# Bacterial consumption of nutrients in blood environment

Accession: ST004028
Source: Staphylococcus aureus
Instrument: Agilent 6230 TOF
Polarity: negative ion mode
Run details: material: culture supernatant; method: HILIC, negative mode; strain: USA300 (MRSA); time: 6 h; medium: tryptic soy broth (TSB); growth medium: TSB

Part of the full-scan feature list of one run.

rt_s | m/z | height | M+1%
301 | 628.298 | 1.2e4 | -
302 | 422.132 | 4.8e4 | -
302 | 346.075 | 4.6e4 | -
302 | 750.359 | 4.0e4 | 32
302 | 514.313 | 4.0e4 | -
302 | 613.387 | 3.7e4 | 35
302 | 669.392 | 3.7e4 | -
302 | 427.189 | 3.1e4 | -
302 | 621.196 | 3.1e4 | -
302 | 386.143 | 3.1e4 | -
302 | 270.142 | 3.0e4 | -
302 | 373.210 | 2.9e4 | -
302 | 219.080 | 2.9e4 | -
302 | 287.118 | 2.9e4 | -
302 | 430.175 | 2.6e4 | -
302 | 313.094 | 2.3e4 | -
302 | 395.179 | 2.3e4 | -
302 | 589.200 | 2.2e4 | -
302 | 381.175 | 2.2e4 | -
302 | 250.102 | 2.1e4 | -
302 | 541.141 | 2.1e4 | -
302 | 626.296 | 2.0e4 | -
302 | 351.182 | 2.0e4 | -
302 | 291.117 | 1.9e4 | -
302 | 251.029 | 1.7e4 | -
302 | 348.072 | 1.6e4 | -
302 | 258.021 | 1.5e4 | -
302 | 137.034 | 1.4e4 | -
302 | 306.115 | 1.4e4 | -
302 | 173.011 | 1.3e4 | -
302 | 595.373 | 1.3e4 | -
302 | 222.044 | 1.2e4 | -
302 | 571.496 | 1.1e4 | -
302 | 188.055 | 1.0e4 | -
302 | 345.038 | 9.3e3 | -
303 | 440.196 | 4.3e4 | -
303 | 355.138 | 3.8e4 | -
303 | 294.123 | 3.2e4 | -
303 | 299.048 | 3.2e4 | -
303 | 310.101 | 3.1e4 | -
303 | 467.218 | 2.7e4 | 39
303 | 369.175 | 2.7e4 | -
303 | 202.070 | 2.4e4 | -
303 | 511.240 | 2.1e4 | -
303 | 398.157 | 2.1e4 | -
303 | 483.209 | 1.8e4 | -
303 | 184.019 | 1.6e4 | -
303 | 271.088 | 1.4e4 | -
303 | 439.286 | 1.3e4 | -
303 | 320.148 | 1.3e4 | -
303 | 612.289 | 1.2e4 | -
303 | 176.054 | 1.0e4 | -
303 | 632.352 | 8.6e3 | -
303 | 765.344 | 8.4e3 | -
304 | 389.183 | 4.7e4 | -
304 | 538.265 | 4.7e4 | -
304 | 474.284 | 4.1e4 | -
304 | 260.038 | 3.7e4 | -
304 | 572.302 | 3.4e4 | -
304 | 495.209 | 3.3e4 | -
304 | 519.264 | 3.2e4 | -
304 | 790.297 | 3.0e4 | -
304 | 506.255 | 2.8e4 | -
304 | 623.335 | 2.1e4 | -
304 | 591.323 | 2.1e4 | -
304 | 174.076 | 2.1e4 | -
304 | 194.048 | 2.0e4 | -
304 | 705.227 | 1.6e4 | -
304 | 496.308 | 1.4e4 | -
304 | 608.294 | 1.4e4 | -
304 | 624.305 | 1.3e4 | -
304 | 498.218 | 1.3e4 | -
305 | 170.022 | 4.8e4 | -
305 | 392.113 | 4.4e4 | -
305 | 617.380 | 4.3e4 | 39
305 | 331.112 | 4.2e4 | -
305 | 331.181 | 4.0e4 | -
305 | 497.222 | 3.7e4 | -
305 | 439.199 | 3.5e4 | -
305 | 530.281 | 3.2e4 | -
305 | 417.212 | 2.7e4 | -
305 | 280.108 | 2.6e4 | -
305 | 423.198 | 2.5e4 | -
305 | 88.040 | 2.2e4 | -
305 | 719.373 | 1.9e4 | -
305 | 594.274 | 1.8e4 | -
305 | 478.246 | 1.8e4 | -
305 | 172.020 | 1.7e4 | -
305 | 651.338 | 1.6e4 | -
305 | 522.256 | 1.5e4 | -
305 | 249.093 | 1.4e4 | -
305 | 689.368 | 1.4e4 | -
305 | 500.288 | 1.3e4 | -
305 | 707.352 | 1.2e4 | -
305 | 609.313 | 1.1e4 | -
305 | 637.328 | 1.1e4 | -
305 | 692.379 | 1.1e4 | -
306 | 518.313 | 4.9e4 | -
306 | 562.305 | 4.4e4 | 30
306 | 629.353 | 3.4e4 | -
306 | 448.227 | 2.9e4 | -
306 | 373.205 | 2.7e4 | -
306 | 564.288 | 2.4e4 | -
306 | 677.356 | 2.2e4 | -
306 | 705.351 | 2.0e4 | -
306 | 592.295 | 1.9e4 | 53
306 | 659.352 | 1.5e4 | -
306 | 691.353 | 1.4e4 | -
306 | 808.309 | 1.4e4 | -
306 | 746.409 | 1.3e4 | -
306 | 566.277 | 1.3e4 | -
306 | 679.343 | 1.1e4 | -
306 | 802.431 | 1.0e4 | 78
306 | 742.424 | 9.6e3 | -
306 | 804.413 | 8.9e3 | -
306 | 760.416 | 8.6e3 | -
306 | 772.422 | 8.3e3 | -
307 | 657.332 | 5.0e4 | -
307 | 682.376 | 2.7e4 | -
307 | 649.357 | 1.7e4 | -
307 | 403.194 | 1.3e4 | -
307 | 774.419 | 1.0e4 | -
307 | 748.403 | 9.8e3 | -
307 | 704.384 | 9.5e3 | -
307 | 1122.616 | 8.5e3 | -
308 | 670.411 | 3.3e4 | -
308 | 601.350 | 3.2e4 | -
308 | 714.434 | 3.1e4 | -
308 | 843.479 | 1.5e4 | 46
308 | 702.401 | 1.4e4 | -
308 | 672.395 | 1.2e4 | -
308 | 716.414 | 1.2e4 | -
309 | 337.064 | 7.4e3 | -
310 | 397.244 | 4.8e4 | -
310 | 437.270 | 2.7e4 | -
310 | 482.296 | 2.5e4 | -
310 | 357.211 | 1.6e4 | -
311 | 284.160 | 4.7e4 | -
311 | 304.150 | 4.5e4 | -
311 | 451.215 | 4.1e4 | -
311 | 295.139 | 3.1e4 | -
311 | 214.032 | 3.0e4 | -
311 | 274.140 | 2.6e4 | -
311 | 159.076 | 2.4e4 | -
311 | 189.087 | 2.3e4 | -
311 | 271.091 | 1.8e4 | -
311 | 281.111 | 1.6e4 | -
311 | 145.061 | 1.1e4 | -
311 | 470.262 | 8.1e3 | -
312 | 304.001 | 2.5e4 | -
312 | 236.014 | 2.5e4 | -
312 | 371.989 | 2.3e4 | -
312 | 439.977 | 1.9e4 | -
312 | 643.938 | 1.9e4 | -
312 | 507.964 | 1.8e4 | -
312 | 575.950 | 1.7e4 | -
312 | 711.927 | 1.6e4 | -
312 | 772.346 | 1.1e4 | 38
312 | 328.111 | 1.1e4 | -
312 | 840.334 | 9.6e3 | -
312 | 396.100 | 8.0e3 | -
312 | 200.018 | 7.9e3 | -
312 | 503.175 | 7.0e3 | -
312 | 718.394 | 6.2e3 | -
312 | 815.283 | 6.0e3 | -
312 | 422.118 | 5.9e3 | -
314 | 996.821 | 4.4e4 | 25
314 | 1064.808 | 4.3e4 | 21
314 | 690.878 | 3.0e4 | -
314 | 758.865 | 3.0e4 | -
314 | 826.853 | 2.8e4 | -
314 | 894.840 | 2.8e4 | 21
314 | 622.891 | 2.6e4 | 17
314 | 962.827 | 2.5e4 | 19
314 | 1030.815 | 2.0e4 | 21
314 | 1098.802 | 1.9e4 | 26
314 | 827.356 | 9.8e3 | -
314 | 1133.805 | 9.1e3 | -
314 | 929.336 | 9.0e3 | 118
314 | 1099.306 | 8.9e3 | -
314 | 861.349 | 8.8e3 | 129
314 | 725.375 | 8.7e3 | -
314 | 793.362 | 8.6e3 | -
314 | 895.344 | 8.4e3 | 70
314 | 554.904 | 7.5e3 | -
314 | 1031.319 | 7.5e3 | -
314 | 325.063 | 5.8e3 | -
315 | 295.051 | 7.6e3 | -
315 | 386.052 | 7.3e3 | -
315 | 111.858 | 5.7e3 | -
316 | 930.376 | 1.4e4 | 20
316 | 1134.335 | 1.1e4 | -
316 | 525.230 | 1.0e4 | -
316 | 623.393 | 6.7e3 | 67
316 | 1032.862 | 6.3e3 | -
316 | 593.217 | 6.3e3 | -
316 | 998.862 | 6.0e3 | -
317 | 388.020 | 4.9e4 | -
317 | 116.071 | 4.4e4 | -
317 | 591.982 | 4.1e4 | -
317 | 659.969 | 3.7e4 | 15
317 | 523.995 | 3.4e4 | -
317 | 727.957 | 3.3e4 | 18
317 | 795.944 | 2.9e4 | 19
317 | 863.931 | 2.6e4 | -
317 | 931.919 | 2.1e4 | -
317 | 255.131 | 1.8e4 | -
317 | 794.401 | 1.6e4 | -
317 | 1067.892 | 1.6e4 | -
317 | 692.419 | 1.5e4 | -
317 | 238.930 | 1.5e4 | -
317 | 726.414 | 1.5e4 | -
317 | 760.407 | 1.5e4 | -
317 | 1135.881 | 1.5e4 | 36
317 | 862.389 | 1.4e4 | -
317 | 998.363 | 1.4e4 | 23
317 | 323.118 | 1.3e4 | -
317 | 896.382 | 1.3e4 | -
317 | 391.106 | 1.2e4 | -
317 | 1066.350 | 1.2e4 | 66
317 | 1032.355 | 1.2e4 | 25
317 | 459.092 | 1.1e4 | -
317 | 658.426 | 1.1e4 | -
317 | 1100.343 | 1.0e4 | 29
317 | 516.079 | 9.2e3 | -
317 | 1101.888 | 8.9e3 | -
317 | 1169.878 | 8.3e3 | -
317 | 360.126 | 8.0e3 | -
317 | 930.872 | 7.6e3 | -
317 | 663.055 | 7.4e3 | -
317 | 862.879 | 7.0e3 | -
317 | 1134.842 | 6.9e3 | -
317 | 761.950 | 6.4e3 | -
317 | 896.888 | 6.3e3 | -
317 | 828.903 | 6.1e3 | -
318 | 162.075 | 2.6e4 | -
318 | 633.324 | 1.9e4 | 33
318 | 999.906 | 1.7e4 | 21
318 | 828.395 | 1.6e4 | -
318 | 964.370 | 1.4e4 | -
318 | 448.091 | 1.3e4 | -
318 | 1168.330 | 9.8e3 | -
318 | 829.939 | 7.2e3 | -
318 | 240.928 | 6.7e3 | -
318 | 584.066 | 6.6e3 | -
318 | 794.883 | 6.4e3 | -
318 | 760.912 | 6.2e3 | -
318 | 488.123 | 5.6e3 | -
319 | 701.312 | 1.1e4 | 37
319 | 428.114 | 9.6e3 | -
319 | 670.229 | 8.5e3 | 29
319 | 534.253 | 6.7e3 | -
319 | 602.242 | 6.2e3 | 36
319 | 496.101 | 6.1e3 | -
319 | 215.999 | 5.5e3 | -
321 | 1065.310 | 9.0e3 | -
321 | 691.380 | 8.9e3 | -
321 | 963.330 | 8.8e3 | -
321 | 1087.471 | 5.5e3 | -
321 | 1042.146 | 5.5e3 | -
322 | 1132.796 | 3.5e4 | -
322 | 1133.296 | 7.8e3 | -
322 | 1059.801 | 6.1e3 | -
323 | 1166.791 | 1.8e4 | -
324 | 759.368 | 9.0e3 | -
324 | 1021.654 | 6.4e3 | -
326 | 997.322 | 8.1e3 | -
326 | 957.820 | 7.0e3 | -
326 | 821.841 | 6.9e3 | -
326 | 1167.292 | 6.7e3 | -
326 | 1025.806 | 6.6e3 | -
326 | 1127.788 | 6.0e3 | -
326 | 216.934 | 5.8e3 | -
327 | 923.827 | 7.1e3 | -
328 | 685.141 | 1.1e4 | 31
329 | 617.153 | 2.5e4 | 26
330 | 855.837 | 6.7e3 | -
331 | 312.118 | 2.5e4 | 18
331 | 380.105 | 1.9e4 | -
332 | 244.129 | 2.9e4 | -
332 | 821.852 | 7.6e3 | -
333 | 253.080 | 6.0e3 | -
335 | 1025.350 | 8.4e3 | -
335 | 1121.866 | 7.2e3 | -
335 | 1093.816 | 5.6e3 | -
336 | 713.942 | 1.4e4 | -
336 | 849.917 | 1.1e4 | -
336 | 889.376 | 1.0e4 | -
336 | 957.365 | 9.6e3 | -
336 | 220.072 | 8.8e3 | -
336 | 1053.879 | 8.3e3 | -
336 | 855.383 | 8.2e3 | -
336 | 1059.345 | 7.7e3 | -
336 | 515.178 | 7.0e3 | -
336 | 685.414 | 6.9e3 | -
337 | 238.028 | 4.2e4 | -
337 | 102.055 | 2.0e4 | -
337 | 374.005 | 1.5e4 | -
337 | 441.993 | 1.1e4 | -
337 | 577.967 | 9.8e3 | -
337 | 991.358 | 8.6e3 | -
337 | 719.406 | 8.1e3 | -
337 | 957.360 | 7.9e3 | -
337 | 985.894 | 7.7e3 | -
337 | 1189.854 | 7.6e3 | -
337 | 1161.327 | 7.5e3 | -
337 | 1195.319 | 6.6e3 | -
338 | 306.017 | 1.8e4 | -
338 | 306.918 | 1.7e4 | -
338 | 781.929 | 1.2e4 | -
338 | 787.394 | 1.1e4 | -
338 | 923.370 | 1.1e4 | -
338 | 917.905 | 1.1e4 | -
338 | 645.954 | 1.1e4 | -
338 | 509.980 | 8.9e3 | -
338 | 1093.337 | 8.6e3 | -
338 | 295.087 | 8.5e3 | -
338 | 148.060 | 8.1e3 | -
338 | 985.889 | 8.0e3 | -
338 | 1127.334 | 7.1e3 | -
338 | 447.190 | 6.3e3 | -
339 | 295.139 | 3.1e4 | 19
339 | 201.980 | 1.8e4 | 23
339 | 238.085 | 1.3e4 | -
339 | 753.400 | 9.0e3 | -
339 | 821.389 | 9.0e3 | -
339 | 345.120 | 6.4e3 | -
339 | 1059.824 | 5.8e3 | -
339 | 991.831 | 5.7e3 | -
339 | 658.889 | 5.6e3 | -
340 | 258.144 | 2.5e4 | 16
340 | 326.132 | 1.7e4 | 22
340 | 394.120 | 1.3e4 | -
340 | 462.109 | 7.5e3 | -
343 | 855.833 | 8.7e3 | -
343 | 957.816 | 7.0e3 | -
343 | 986.809 | 6.2e3 | -
344 | 821.840 | 8.4e3 | 50
345 | 787.848 | 7.8e3 | 54
345 | 991.810 | 7.5e3 | -
345 | 1127.786 | 6.4e3 | 54
346 | 218.934 | 1.7e4 | -
346 | 1025.804 | 8.0e3 | -
346 | 923.822 | 7.6e3 | 61
346 | 1059.798 | 6.5e3 | 74
346 | 1161.790 | 6.4e3 | -
347 | 889.829 | 8.0e3 | -
347 | 1093.793 | 7.3e3 | -
348 | 116.926 | 9.9e3 | -
348 | 461.151 | 6.8e3 | -
349 | 216.933 | 2.0e4 | -
349 | 685.866 | 8.1e3 | -
353 | 349.027 | 1.1e4 | -
353 | 756.948 | 6.4e3 | -
353 | 620.973 | 5.6e3 | -
354 | 753.853 | 8.8e3 | -
354 | 651.871 | 8.4e3 | -
354 | 417.010 | 8.1e3 | -
354 | 824.935 | 6.8e3 | -
354 | 688.960 | 6.2e3 | -
354 | 484.998 | 5.6e3 | -
354 | 552.985 | 5.5e3 | -
355 | 213.048 | 3.8e4 | 11
356 | 281.036 | 2.2e4 | -
356 | 338.132 | 6.1e3 | -
357 | 145.060 | 3.5e4 | 10
357 | 287.085 | 9.9e3 | -
358 | 270.144 | 7.3e3 | -
358 | 1037.998 | 6.9e3 | -
359 | 219.097 | 2.7e4 | -
359 | 257.075 | 1.8e4 | -
359 | 355.075 | 5.5e3 | -
360 | 325.063 | 8.4e3 | -
360 | 950.357 | 6.7e3 | -
360 | 1018.344 | 6.2e3 | -
360 | 1188.312 | 5.5e3 | -
361 | 882.369 | 6.9e3 | -
362 | 189.087 | 3.4e4 | 13
362 | 916.363 | 6.6e3 | -
362 | 1175.833 | 6.1e3 | -
363 | 295.140 | 3.6e4 | -
363 | 551.319 | 9.0e3 | -
363 | 571.160 | 6.2e3 | -
363 | 1039.862 | 6.2e3 | -
363 | 580.260 | 6.2e3 | -
363 | 984.351 | 6.1e3 | -
363 | 1052.339 | 5.8e3 | -
364 | 292.002 | 1.7e4 | -
364 | 848.375 | 7.0e3 | -
365 | 719.860 | 8.9e3 | -
365 | 265.129 | 8.3e3 | -
365 | 631.938 | 8.3e3 | -
366 | 88.040 | 3.4e4 | -
366 | 503.171 | 2.1e4 | 25
366 | 435.187 | 1.5e4 | 36
366 | 835.901 | 1.1e4 | -
366 | 903.889 | 9.6e3 | -
366 | 186.037 | 7.4e3 | -
366 | 549.168 | 6.3e3 | -
366 | 240.928 | 6.0e3 | -
